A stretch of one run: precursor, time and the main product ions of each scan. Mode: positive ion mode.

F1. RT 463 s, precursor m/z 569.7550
strong (>30%): 509.2828 511.0008 534.9606 538.9658 552.9866 555.9353 556.9709
medium (5-30%): 510.2664 552.1142 553.9553

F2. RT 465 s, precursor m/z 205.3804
strong (>30%): 109.1095 121.0872 135.1089 149.1093 163.1405
medium (5-30%): 107.1462 123.0905
weak (<5%): 105.0788 111.1320 137.0669

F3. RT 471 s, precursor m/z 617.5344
strong (>30%): 322.1400 421.2057 586.9670
medium (5-30%): 209.0823 323.1169 393.1986 409.2424 422.1424 554.9152 603.9901

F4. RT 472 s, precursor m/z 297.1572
strong (>30%): 125.1075 153.0071 155.0776 163.0505 180.0551 181.0127 209.0739 265.1622 277.1754 279.1286

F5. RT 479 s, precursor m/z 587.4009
strong (>30%): 531.0035 554.9552 555.9641 570.9669 571.9470
medium (5-30%): 331.0235 504.9908 526.9637 556.9329 572.9326

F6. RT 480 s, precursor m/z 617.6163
strong (>30%): 314.2226 322.1148 393.1756 421.2159 488.2460 554.9429 572.9799 584.9495 586.9545 599.2640

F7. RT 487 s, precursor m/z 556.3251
strong (>30%): 522.9338 523.9261 526.9139 527.9637 538.2787
medium (5-30%): 308.0428 427.1705 480.3472 524.9146 539.1842

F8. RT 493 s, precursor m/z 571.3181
strong (>30%): 510.9479 555.9406 556.9587
medium (5-30%): 511.9576 538.9431 539.9725 540.9369 557.9510
weak (<5%): 527.9861 541.9074

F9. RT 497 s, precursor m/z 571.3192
strong (>30%): 511.0061 555.9611 556.9312
medium (5-30%): 511.9834 538.9881 539.9534 540.9109 557.9607
weak (<5%): 513.0031 541.9308

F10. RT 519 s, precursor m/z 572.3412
strong (>30%): 510.9838 554.9987 555.9608
medium (5-30%): 511.9738 538.9707 540.9612 541.9631 556.9272 557.9656
weak (<5%): 539.9402

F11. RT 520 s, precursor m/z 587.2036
strong (>30%): 331.0002 472.2530 554.9175 569.2795
medium (5-30%): 404.2115 426.2629 444.2748 454.1870 473.2386 526.9269

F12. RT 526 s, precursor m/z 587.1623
strong (>30%): 472.2393 570.9518
medium (5-30%): 330.9844 404.1579 454.2480 526.0505 526.9625 554.9337 569.3090 571.9108

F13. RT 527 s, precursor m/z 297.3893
strong (>30%): 125.1299 153.0058 179.9976 184.0487 191.1325 279.1388 279.9946
medium (5-30%): 131.0933 173.1106 278.1307

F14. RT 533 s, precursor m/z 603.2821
strong (>30%): 260.9832 570.9785
medium (5-30%): 261.9814 569.9347 571.9926 573.0107
weak (<5%): 587.0100

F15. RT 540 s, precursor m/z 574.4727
strong (>30%): 287.0219 541.0040 541.9658 554.9974 556.0254
medium (5-30%): 259.0171 512.9785 542.9781 556.9506 557.9228

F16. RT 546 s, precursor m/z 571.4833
strong (>30%): 510.9699 540.9742 555.9489 556.9326
medium (5-30%): 512.0117 538.9601 539.9866 541.9642 555.0295 558.0073

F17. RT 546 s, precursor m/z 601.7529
strong (>30%): 570.9739
medium (5-30%): 404.1491 426.2345 444.2825 454.2350 472.2309 473.2189 571.9623 583.2146
weak (<5%): 386.1995

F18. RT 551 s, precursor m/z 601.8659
strong (>30%): 472.2302 570.9758
medium (5-30%): 404.1763 444.2169 454.2369 471.2667 473.2069 568.9966 571.9524 583.1959

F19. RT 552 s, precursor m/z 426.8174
strong (>30%): 147.0562 173.0744 245.1618
medium (5-30%): 159.1062 174.0638 243.1589 246.1898 279.1956 407.2536 409.1102

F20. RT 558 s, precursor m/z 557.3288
strong (>30%): 525.0134 525.9976 538.9728
medium (5-30%): 513.0491 526.9608 539.9697 541.0579

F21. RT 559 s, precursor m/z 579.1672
strong (>30%): 547.9507 548.9401
medium (5-30%): 530.9604 531.9488 546.9615 549.9435 560.9441

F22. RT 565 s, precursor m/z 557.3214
strong (>30%): 525.0336 525.9890 539.0032 539.9933
medium (5-30%): 273.0697 287.0321 513.0294 523.9495 527.0030 540.9806

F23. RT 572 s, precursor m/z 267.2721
strong (>30%): 121.0577 154.8412 155.0736 179.1581 189.1047 191.8976 197.2240 211.0706
medium (5-30%): 163.0651 181.1469

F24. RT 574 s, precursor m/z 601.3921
strong (>30%): 314.1959 472.2527 583.2582 584.2180
medium (5-30%): 386.1698 404.1723 454.2406 473.2843 515.1910 533.2303

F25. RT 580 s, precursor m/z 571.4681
strong (>30%): 555.9589 556.9603
medium (5-30%): 511.0021 511.9563 538.9518 539.9583 540.9661 542.0182 552.9492 555.0095

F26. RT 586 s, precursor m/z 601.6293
strong (>30%): 314.2002 472.2480 583.2751 584.2110
medium (5-30%): 386.1975 404.1552 473.2444 533.2451 582.3110 585.2195

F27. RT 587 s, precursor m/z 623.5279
strong (>30%): 512.2446
medium (5-30%): 510.2836 511.2520 513.1870 514.2288
weak (<5%): 298.0605 423.1341 494.2587 495.2072 569.1001

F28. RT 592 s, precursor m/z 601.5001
strong (>30%): 314.1565 472.2758 583.2485 584.2570
medium (5-30%): 386.2088 404.1638 473.2497 515.2301 533.1461 570.0189

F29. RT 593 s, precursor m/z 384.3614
strong (>30%): 216.0202 366.1613
medium (5-30%): 230.0486 244.0158 258.0447 296.0860 300.0732 367.1398
weak (<5%): 217.0307 282.0528

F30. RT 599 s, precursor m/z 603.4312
strong (>30%): 404.2018 472.2369
medium (5-30%): 358.1956 386.1667 426.2881 444.3259 454.2352 473.2535 535.2310 585.2396

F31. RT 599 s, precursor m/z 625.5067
strong (>30%): 512.2308 513.2368
medium (5-30%): 310.0948 328.1127 329.1267 441.2002 466.3088 467.2629 494.2631 557.2213

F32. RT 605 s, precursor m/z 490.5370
strong (>30%): 454.2588 472.2497 473.2112
medium (5-30%): 292.0804 436.2686 437.3007 455.2859 474.2664
weak (<5%): 274.0475 456.2461

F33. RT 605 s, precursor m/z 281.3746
strong (>30%): 108.0782 125.0439 155.0527 166.9798 168.0527
medium (5-30%): 121.0485 123.0974 136.9633 150.9298 233.0845

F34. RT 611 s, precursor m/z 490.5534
strong (>30%): 454.2397 472.2278
medium (5-30%): 256.0341 292.0725 436.2589 455.2693 473.2325
weak (<5%): 316.1338 437.1816 474.2575

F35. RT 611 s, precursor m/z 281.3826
strong (>30%): 111.9590 168.0624 174.1472 180.0489 181.9929 201.1473 243.1654 249.0956
medium (5-30%): 245.1831 247.2093

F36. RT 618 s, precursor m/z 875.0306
strong (>30%): 565.2371 856.4622 857.4012
medium (5-30%): 434.1030 548.1727 566.2015 761.3774 768.3689 839.4020 858.4125

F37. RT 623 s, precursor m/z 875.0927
strong (>30%): 856.4373 857.3904
medium (5-30%): 435.1333 534.1749 548.1732 551.1775 552.1550 565.1969 839.4223 858.3701

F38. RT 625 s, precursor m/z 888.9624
strong (>30%): 565.1898 870.4813 871.4271
medium (5-30%): 434.1883 548.2124 566.1841 757.4063 775.3966 853.4274 872.3338

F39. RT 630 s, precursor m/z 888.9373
strong (>30%): 565.1890 870.4675 871.3970
medium (5-30%): 434.1912 548.1434 566.1761 757.3730 775.3240 853.4391 872.3784

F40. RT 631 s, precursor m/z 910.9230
strong (>30%): 797.3534 798.3699 866.4539 892.4280
medium (5-30%): 634.3513 751.3415 753.3553 779.2924 867.4406 893.3627

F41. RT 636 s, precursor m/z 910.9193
strong (>30%): 797.3822 798.3578 866.4731 892.4286
medium (5-30%): 634.2872 751.4070 753.3538 779.3544 867.4064 893.4398

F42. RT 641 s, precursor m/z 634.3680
strong (>30%): 308.1215 336.0923 421.1345 521.1934 549.2003
medium (5-30%): 218.0821 337.1520 449.2042 507.1636 522.2319

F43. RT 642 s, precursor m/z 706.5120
strong (>30%): 417.2526 581.2061 595.2292
medium (5-30%): 265.1295 350.1667 352.1300 366.1090 435.2757 579.2200 593.1935

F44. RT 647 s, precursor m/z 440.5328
strong (>30%): 422.2275
medium (5-30%): 216.0369 242.0633 272.1364 284.1140 423.2257
weak (<5%): 217.0701 286.0493 310.0782 424.2323

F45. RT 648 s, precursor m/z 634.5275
strong (>30%): 322.1382 507.2183 521.2155
medium (5-30%): 294.0844 308.1145 336.1224 421.1641 508.1531 522.1901 617.2921

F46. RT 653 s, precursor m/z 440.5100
strong (>30%): 422.2247
medium (5-30%): 216.0210 242.0431 272.0506 284.0894 423.1844
weak (<5%): 229.9939 286.0487 310.0637 327.1340

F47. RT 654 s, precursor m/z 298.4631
strong (>30%): 180.0053 279.2031 279.9080 280.1213
medium (5-30%): 141.1469 180.8748 209.1243 240.8968 265.8656 268.3029

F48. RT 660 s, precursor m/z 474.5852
strong (>30%): 438.2752 456.2724 457.2883
medium (5-30%): 439.2766 458.3073
weak (<5%): 258.1075 276.1339 440.2861 455.2823

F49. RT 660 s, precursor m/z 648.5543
strong (>30%): 322.1198 336.1085 521.1879 535.2059 549.2271
medium (5-30%): 350.1587 435.2220 463.2002 536.2346 563.2484

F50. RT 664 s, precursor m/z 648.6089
strong (>30%): 308.1429 336.1473 350.1664 435.1939 463.2365 521.2119 535.1987 563.2482
medium (5-30%): 421.1669 536.2418

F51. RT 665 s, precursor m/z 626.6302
strong (>30%): 196.1032 210.1107 214.1060 499.1873
medium (5-30%): 186.0428 211.0984 228.1077 413.2315 513.2025 598.2681

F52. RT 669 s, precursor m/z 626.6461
strong (>30%): 196.1103 210.1101 214.0904 228.1225 499.2606 513.2081
medium (5-30%): 211.0851 399.1342 413.1292 598.2351

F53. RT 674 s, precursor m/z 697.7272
strong (>30%): 435.2520 453.2486
medium (5-30%): 405.2261 417.3154 423.3234 436.3005 454.3011 571.2415 679.3480 680.2937

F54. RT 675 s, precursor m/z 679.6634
strong (>30%): 417.2806 435.2583 661.3382
medium (5-30%): 399.2968 405.2610 418.2557 436.2617 453.2234 565.2036 662.3934

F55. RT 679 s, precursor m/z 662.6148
strong (>30%): 336.1111 449.1877 549.2036
medium (5-30%): 218.0385 337.1246 354.1104 435.1674 550.2103
weak (<5%): 350.1020 450.2185

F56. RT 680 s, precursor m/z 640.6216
strong (>30%): 196.1190 214.0960
medium (5-30%): 197.1186 210.1726 314.1505 427.1648 428.2357 527.2303 528.2602 612.2679

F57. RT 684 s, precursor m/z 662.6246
strong (>30%): 336.1491 350.1352 449.2424 535.1884 549.2155 550.2046
medium (5-30%): 218.1066 337.1385 435.1742 577.2539

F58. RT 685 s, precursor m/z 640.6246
strong (>30%): 196.0948 210.1031 214.1082 513.2013
medium (5-30%): 186.1600 211.1231 228.1095 427.2064 527.2115 612.2765

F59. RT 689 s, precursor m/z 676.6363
strong (>30%): 336.1134 350.1484 463.2366 549.2163 563.2443
medium (5-30%): 232.1158 337.1136 449.2206 550.1542 564.2068

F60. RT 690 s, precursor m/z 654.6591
strong (>30%): 196.1174 210.1174 214.0950 441.2444 527.2381 541.2032
medium (5-30%): 228.1367 427.1990 528.2811 626.2749

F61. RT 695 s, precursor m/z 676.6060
strong (>30%): 336.1063 350.1454 549.2158 563.2444 564.2096
medium (5-30%): 218.0493 337.1362 351.1320 449.2076 463.2401

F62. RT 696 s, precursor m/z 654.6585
strong (>30%): 196.0930 210.0986 214.0980 228.1001 541.2352
medium (5-30%): 314.1822 427.1841 441.2147 527.2372 626.2661

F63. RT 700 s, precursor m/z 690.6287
strong (>30%): 336.1789 350.1592 463.2027 563.2511 577.2367
medium (5-30%): 232.1620 351.1768 477.2047 564.2062 578.2515

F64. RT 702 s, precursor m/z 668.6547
strong (>30%): 210.1370 228.1321
medium (5-30%): 196.1344 211.1664 214.1376 441.2211 455.2311 541.2266 555.2466 640.3497

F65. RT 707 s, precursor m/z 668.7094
strong (>30%): 210.1107 228.0962
medium (5-30%): 196.1155 211.1280 214.1078 441.2409 455.2359 541.2318 542.2536 640.3771

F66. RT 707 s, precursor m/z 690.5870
strong (>30%): 336.1394 350.1426 463.1830 563.2479 577.2421
medium (5-30%): 232.0826 351.1234 368.1774 477.2305 564.2325

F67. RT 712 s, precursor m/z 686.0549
strong (>30%): 668.3595 669.2990
medium (5-30%): 670.2963

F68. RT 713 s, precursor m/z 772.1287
strong (>30%): 318.1781 401.9296 421.8658 435.2090 511.1429 675.2714 690.4586 691.4288 706.2201 724.2811

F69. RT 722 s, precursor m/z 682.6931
strong (>30%): 210.1182 228.1192 555.2298
medium (5-30%): 200.1238 211.1561 328.1436 455.2500 556.2573
weak (<5%): 456.2547 654.2241

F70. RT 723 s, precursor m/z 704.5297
strong (>30%): 350.1522 477.2314 577.2590
medium (5-30%): 232.0943 351.1751 368.1252 478.2179 578.2443
weak (<5%): 250.0438 352.1978

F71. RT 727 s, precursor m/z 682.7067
strong (>30%): 210.1309 228.1091 555.2283
medium (5-30%): 211.1349 455.2079 556.2147 654.3296
weak (<5%): 328.1788 456.1953 655.3203

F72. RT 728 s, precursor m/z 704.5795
strong (>30%): 350.1635 577.2413
medium (5-30%): 232.1026 250.0543 351.1366 368.1432 477.2239 578.2516
weak (<5%): 478.1845 495.2694

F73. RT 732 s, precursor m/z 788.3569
strong (>30%): 435.2469 436.3090 689.4072 707.2656
medium (5-30%): 417.2755 453.1909 689.1112 690.5487 706.9719 708.1321

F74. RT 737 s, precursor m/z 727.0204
strong (>30%): 210.1120 682.3441
medium (5-30%): 211.1369 435.2752 436.2072 453.2430 454.3060 455.2284 555.2429 683.2864

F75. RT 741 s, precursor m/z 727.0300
strong (>30%): 682.3395
medium (5-30%): 210.1097 228.1489 435.2554 436.3344 453.2935 454.2656 455.2730 555.2357 683.3326

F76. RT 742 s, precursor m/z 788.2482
strong (>30%): 435.2735 453.2432 707.2344
medium (5-30%): 409.2205 417.3163 436.2281 689.3911 706.9036 707.4468 708.3397

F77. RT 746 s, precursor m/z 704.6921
strong (>30%): 350.1372 577.2394
medium (5-30%): 232.0731 351.1721 368.1408 477.2330 578.2143 579.2163
weak (<5%): 352.1685 478.1635

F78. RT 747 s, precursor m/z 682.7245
strong (>30%): 210.1057 228.1040 555.2379
medium (5-30%): 200.0617 211.1393 229.0631 455.2854 456.1883 556.2098 654.3039

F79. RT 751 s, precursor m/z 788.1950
strong (>30%): 435.2443 707.2998
medium (5-30%): 393.1761 409.2523 417.2620 436.2120 437.2660 453.2090 671.4451 689.4059

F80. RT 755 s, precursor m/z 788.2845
strong (>30%): 435.2628 453.2678 707.1923
medium (5-30%): 409.2440 417.2332 436.2760 689.4725 706.8753 707.4024 708.1900

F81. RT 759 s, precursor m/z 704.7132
strong (>30%): 350.1639 477.2505 577.2373
medium (5-30%): 232.1683 233.1469 351.1690 368.1309 478.2316 578.2244
weak (<5%): 250.1354

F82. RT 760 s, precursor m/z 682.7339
strong (>30%): 210.1241 228.1160 555.2584
medium (5-30%): 200.0931 211.0916 328.1207 455.2305 556.2306
weak (<5%): 456.2403 654.2997

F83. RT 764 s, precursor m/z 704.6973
strong (>30%): 350.1458 577.2264
medium (5-30%): 232.1045 250.1068 351.1276 368.1450 477.2362 578.2465
weak (<5%): 478.2905 579.1930

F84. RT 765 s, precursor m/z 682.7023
strong (>30%): 210.0963 228.0916 555.2191
medium (5-30%): 200.1176 211.1624 328.1136 455.2262 556.2919 654.2917
weak (<5%): 473.1676

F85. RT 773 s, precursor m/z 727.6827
strong (>30%): 682.3217
medium (5-30%): 210.1468 228.1130 435.2643 555.2807 683.2851
weak (<5%): 436.2922 453.2797 455.3040 684.3487

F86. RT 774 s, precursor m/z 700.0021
strong (>30%): 682.3745 683.3047
weak (<5%): 684.3241

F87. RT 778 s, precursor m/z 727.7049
strong (>30%): 682.3441
medium (5-30%): 210.1218 228.1489 435.2281 453.2529 455.2366 555.2262 683.2827 684.3276
weak (<5%): 436.3258

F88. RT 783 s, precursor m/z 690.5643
strong (>30%): 336.1377 350.1565 463.1973 563.2579 577.2576
medium (5-30%): 351.1412 564.2493 571.3340 578.2272 682.2986

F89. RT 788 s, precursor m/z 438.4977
strong (>30%): 420.2379
medium (5-30%): 214.0509 240.0703 270.1177 282.1383 421.2161
weak (<5%): 215.0899 242.0775 298.0882 422.2257

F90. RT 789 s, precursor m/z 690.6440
strong (>30%): 336.1379 350.1504 463.1963 563.2258 577.2377
medium (5-30%): 351.1531 564.2362 571.3700 578.2603 682.2625

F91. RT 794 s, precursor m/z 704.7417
strong (>30%): 350.1368 577.2560
medium (5-30%): 232.1080 250.1745 351.1178 352.1725 368.1385 477.2531 578.2280
weak (<5%): 233.1365

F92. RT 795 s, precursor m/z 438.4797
strong (>30%): 420.2292 421.2417
medium (5-30%): 214.0334 215.0483 240.0116 270.0958 282.0766 422.3711
weak (<5%): 296.3512 309.1723

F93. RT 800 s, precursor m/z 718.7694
strong (>30%): 350.1533 364.1384 591.2653
medium (5-30%): 232.1072 246.1004 351.1443 365.1447 382.1660 491.2753 592.2600

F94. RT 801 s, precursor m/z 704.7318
strong (>30%): 350.1269 577.2168
medium (5-30%): 232.1074 351.1569 368.1647 477.2260 478.2496 578.2527 579.2314 696.3524

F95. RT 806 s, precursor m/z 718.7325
strong (>30%): 364.1646 591.2361
medium (5-30%): 232.0785 246.1031 350.1689 365.1884 382.1571 477.2631 491.2596 592.2952

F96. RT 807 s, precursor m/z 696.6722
strong (>30%): 210.1259 224.1694 228.1120 569.2863
medium (5-30%): 211.1653 242.1507 455.1954 469.2601 570.2555 691.3287

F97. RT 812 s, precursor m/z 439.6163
strong (>30%): 313.1897 421.2748
medium (5-30%): 309.2404 311.2520 314.1551 327.1794 341.1768 342.1896 403.3103 422.2790

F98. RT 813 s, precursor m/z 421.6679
strong (>30%): 309.2155 351.1848 403.2671
medium (5-30%): 251.1251 269.0875 295.1443 323.1835 352.2684 365.2206 404.2586

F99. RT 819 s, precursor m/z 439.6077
strong (>30%): 311.2507 313.1867 327.2120 341.1581 403.3132 421.2970
medium (5-30%): 295.1493 309.1926 314.1517 422.2730

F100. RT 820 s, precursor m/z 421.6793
strong (>30%): 309.2288 351.2388 403.2679
medium (5-30%): 251.1411 269.1643 295.1667 323.2344 335.2369 365.2121 404.2751

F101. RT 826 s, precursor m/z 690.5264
strong (>30%): 336.1316 350.1386 563.2356 577.2595
medium (5-30%): 232.0733 351.1368 417.2455 463.2176 477.2325 564.2574

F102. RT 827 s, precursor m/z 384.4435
strong (>30%): 216.0359 366.1541
medium (5-30%): 217.0711 230.0559 244.0619 258.0511 272.1011 296.0523 300.0572 367.1302

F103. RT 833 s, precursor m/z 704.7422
strong (>30%): 350.1441 577.2341
medium (5-30%): 232.1135 351.1449 368.1303 477.2297 478.2164 578.2191
weak (<5%): 250.1528 579.2267

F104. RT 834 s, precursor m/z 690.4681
strong (>30%): 336.1653 350.1477 563.2332 577.2313
medium (5-30%): 351.1497 368.1678 463.2274 477.2558 564.2480 578.2238

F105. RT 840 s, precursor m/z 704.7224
strong (>30%): 350.1345 577.2495
medium (5-30%): 232.1335 250.1292 351.1566 368.1393 477.2372 478.2448 578.2141
weak (<5%): 352.1996

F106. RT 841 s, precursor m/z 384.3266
strong (>30%): 216.0267 366.1689
medium (5-30%): 217.0361 230.0634 244.0896 258.0444 272.0833 367.1537
weak (<5%): 296.0551 300.0504

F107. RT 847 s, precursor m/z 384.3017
strong (>30%): 216.0591 366.1648
medium (5-30%): 217.0319 244.0625 258.0630 296.1203 367.1693
weak (<5%): 272.1304 282.0820 300.0502

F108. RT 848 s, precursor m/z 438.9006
strong (>30%): 299.1400 301.1804 311.2152 313.1599 327.1662 403.2481 419.2827 420.2401 421.2726 422.2611

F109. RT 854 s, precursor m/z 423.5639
strong (>30%): 297.1713 309.2300 311.2106 325.2027 405.2900
medium (5-30%): 269.1603 298.2209 310.2302 312.2379 406.3079

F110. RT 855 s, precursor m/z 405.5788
strong (>30%): 253.1647 309.1755
medium (5-30%): 183.1228 211.0946 279.1188 281.1692 310.1781 335.2039 349.2312 363.3012

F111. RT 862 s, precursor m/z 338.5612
strong (>30%): 303.3088 321.2688
medium (5-30%): 111.1459 135.0915 149.1132 163.1402 177.1604 282.3136 304.2956 322.2692

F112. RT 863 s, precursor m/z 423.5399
strong (>30%): 297.1808 309.2029 311.2030 325.1852 405.3128 406.2847
medium (5-30%): 269.1756 298.2388 310.1844 312.2175

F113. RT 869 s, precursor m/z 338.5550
strong (>30%): 303.2801 321.2798
medium (5-30%): 111.1352 121.1278 135.1501 149.0696 163.1274 254.2279 304.2570 322.2784

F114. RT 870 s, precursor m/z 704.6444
strong (>30%): 350.1420 577.2397
medium (5-30%): 232.1066 351.1674 368.1700 477.2395 478.1975 578.2090
weak (<5%): 250.1040 369.2074

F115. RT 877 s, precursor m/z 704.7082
strong (>30%): 350.1509 577.2237
medium (5-30%): 232.1677 351.1364 368.1721 477.2245 478.2366 578.2415
weak (<5%): 233.0754 579.2471

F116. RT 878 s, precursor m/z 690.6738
strong (>30%): 336.1195 350.1495 563.2403 577.2324
medium (5-30%): 232.0988 351.1758 368.1706 463.2491 564.2574 578.2189

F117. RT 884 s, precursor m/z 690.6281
strong (>30%): 336.1271 350.1675 563.2288 577.2396
medium (5-30%): 232.1135 351.1556 368.1648 463.2103 564.2487 578.2113

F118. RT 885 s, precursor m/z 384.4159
strong (>30%): 216.0356 366.1322
medium (5-30%): 217.0304 230.0378 244.0584 258.0804 300.0307 367.1353
weak (<5%): 272.1261 296.1044

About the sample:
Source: Fungi
Acquired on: amaZon X
Preparation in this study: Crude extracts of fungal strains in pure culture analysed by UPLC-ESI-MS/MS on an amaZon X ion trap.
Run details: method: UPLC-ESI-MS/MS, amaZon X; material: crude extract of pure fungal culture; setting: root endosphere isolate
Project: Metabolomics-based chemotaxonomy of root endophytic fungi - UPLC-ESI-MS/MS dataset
